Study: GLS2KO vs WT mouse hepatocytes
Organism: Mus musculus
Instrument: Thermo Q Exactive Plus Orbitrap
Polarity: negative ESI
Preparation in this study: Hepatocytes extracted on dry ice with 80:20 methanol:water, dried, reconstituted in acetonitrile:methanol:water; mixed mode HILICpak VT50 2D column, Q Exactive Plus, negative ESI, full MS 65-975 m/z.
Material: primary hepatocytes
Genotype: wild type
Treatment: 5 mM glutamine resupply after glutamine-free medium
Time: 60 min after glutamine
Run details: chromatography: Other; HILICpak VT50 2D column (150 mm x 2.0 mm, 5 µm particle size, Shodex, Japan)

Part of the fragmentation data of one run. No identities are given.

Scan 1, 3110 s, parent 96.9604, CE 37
60.901 4
66.219 4
78.959 7
88.172 4
88.438 4
96.960 100

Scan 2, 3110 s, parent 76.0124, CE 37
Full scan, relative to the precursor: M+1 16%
51.022 20
63.752 16
76.012 100

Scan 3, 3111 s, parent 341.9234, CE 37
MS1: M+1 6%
126.905 100

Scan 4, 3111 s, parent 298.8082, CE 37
102.462 16
106.322 15
121.211 15
126.905 100
149.494 15
194.129 14

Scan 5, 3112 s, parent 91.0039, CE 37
70.522 100
72.800 9
84.253 8

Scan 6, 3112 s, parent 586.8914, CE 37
53.900 4
62.402 3
65.206 4
71.284 8
71.288 12
116.527 3
126.905 100
135.386 4

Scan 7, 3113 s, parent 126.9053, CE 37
126.905 100

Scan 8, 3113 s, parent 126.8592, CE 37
126.905 100

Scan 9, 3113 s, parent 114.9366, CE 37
91.339 16
93.369 15
114.937 100

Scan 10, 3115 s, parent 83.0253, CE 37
64.784 4
70.648 31
72.322 4
77.456 4
83.025 100

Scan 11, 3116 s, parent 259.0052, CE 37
50.035 14
75.009 100
101.055 15
102.983 14
199.168 16

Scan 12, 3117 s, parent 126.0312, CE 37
67.839 70
76.505 100
86.653 84
94.143 72
109.587 82

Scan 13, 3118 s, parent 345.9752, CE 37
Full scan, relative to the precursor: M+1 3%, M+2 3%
57.433 7
59.769 8
72.826 12
74.032 9
81.737 8
100.946 100
108.738 8
215.847 8
320.420 9

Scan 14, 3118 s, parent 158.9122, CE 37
50.634 11
57.418 9
72.528 13
125.376 9
158.912 100

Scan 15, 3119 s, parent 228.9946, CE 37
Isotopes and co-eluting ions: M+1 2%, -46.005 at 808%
69.213 55
71.969 96
77.582 75
110.068 75
126.905 100
132.553 60
154.635 65
173.580 70
187.245 65
207.363 61
221.406 62

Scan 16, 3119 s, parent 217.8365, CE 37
58.518 5
67.299 6
72.414 11
75.707 6
118.652 5
126.905 44
135.241 6
217.836 100

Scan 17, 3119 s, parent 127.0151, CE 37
126.905 100
127.050 1

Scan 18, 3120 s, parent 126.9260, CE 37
126.905 100

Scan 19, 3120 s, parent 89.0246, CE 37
74.428 42
89.025 100

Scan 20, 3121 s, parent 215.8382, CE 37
53.692 2
72.801 4
87.390 3
126.905 46
128.244 2
215.839 100

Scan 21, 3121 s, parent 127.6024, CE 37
79.886 100
90.020 92
112.868 92

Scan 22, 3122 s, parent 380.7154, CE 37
126.905 100
380.716 10

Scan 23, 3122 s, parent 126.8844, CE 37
126.905 100

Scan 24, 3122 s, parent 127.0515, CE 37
126.905 100

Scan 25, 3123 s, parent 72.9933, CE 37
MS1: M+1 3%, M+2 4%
50.906 40
63.645 40
72.993 100

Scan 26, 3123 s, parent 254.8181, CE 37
126.905 100
254.818 13

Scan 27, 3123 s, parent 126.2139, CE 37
55.994 85
63.976 77
90.869 100

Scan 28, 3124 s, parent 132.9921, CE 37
68.996 100
75.186 43
79.454 44
109.090 49

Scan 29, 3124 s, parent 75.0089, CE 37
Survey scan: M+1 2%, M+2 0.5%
72.993 7
75.009 100

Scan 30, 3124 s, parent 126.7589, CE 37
126.905 100

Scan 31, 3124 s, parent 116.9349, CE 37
73.030 26
99.926 6
116.935 100

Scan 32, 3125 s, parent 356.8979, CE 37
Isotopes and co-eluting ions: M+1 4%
126.905 100

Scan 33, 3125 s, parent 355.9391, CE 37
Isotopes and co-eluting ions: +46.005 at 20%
53.419 5
57.313 5
65.084 6
109.431 5
126.905 100
135.653 6
146.726 5
253.878 6

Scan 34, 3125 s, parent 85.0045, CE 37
51.508 23
63.554 20
67.729 21
73.615 23
75.362 22
85.005 100

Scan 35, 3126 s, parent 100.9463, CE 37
84.951 4
100.946 100

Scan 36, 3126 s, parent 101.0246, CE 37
84.951 100

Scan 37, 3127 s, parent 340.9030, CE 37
63.274 4
72.474 8
77.836 4
101.759 5
126.906 100
180.185 4
227.738 5
230.669 5

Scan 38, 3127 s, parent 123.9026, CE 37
62.333 7
68.584 7
69.174 6
72.235 7
123.902 100

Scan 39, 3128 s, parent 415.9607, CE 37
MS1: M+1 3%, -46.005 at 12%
126.905 100

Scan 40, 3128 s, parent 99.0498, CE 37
82.954 100

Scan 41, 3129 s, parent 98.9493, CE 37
82.954 4
98.949 100

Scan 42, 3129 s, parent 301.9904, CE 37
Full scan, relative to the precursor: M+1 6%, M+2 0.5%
102.056 4
126.905 100

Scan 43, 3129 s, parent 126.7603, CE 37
126.905 100
127.049 1

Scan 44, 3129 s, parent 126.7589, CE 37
126.905 100

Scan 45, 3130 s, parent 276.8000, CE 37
53.437 5
70.352 4
74.725 4
97.046 4
97.422 5
108.311 4
126.905 100
150.559 5
179.421 4
276.800 76

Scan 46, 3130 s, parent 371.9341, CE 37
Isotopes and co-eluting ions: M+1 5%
71.753 6
126.905 100

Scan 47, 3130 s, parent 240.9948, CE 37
50.057 3
61.011 3
75.009 100
123.099 4

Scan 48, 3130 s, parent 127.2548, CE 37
126.905 100
127.052 1

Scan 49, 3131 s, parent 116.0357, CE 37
53.282 61
65.566 61
66.186 56
72.271 100
72.275 92
81.016 61
89.015 83

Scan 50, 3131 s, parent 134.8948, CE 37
63.894 7
75.921 6
120.874 7
134.895 100

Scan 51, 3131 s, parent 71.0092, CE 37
68.688 100
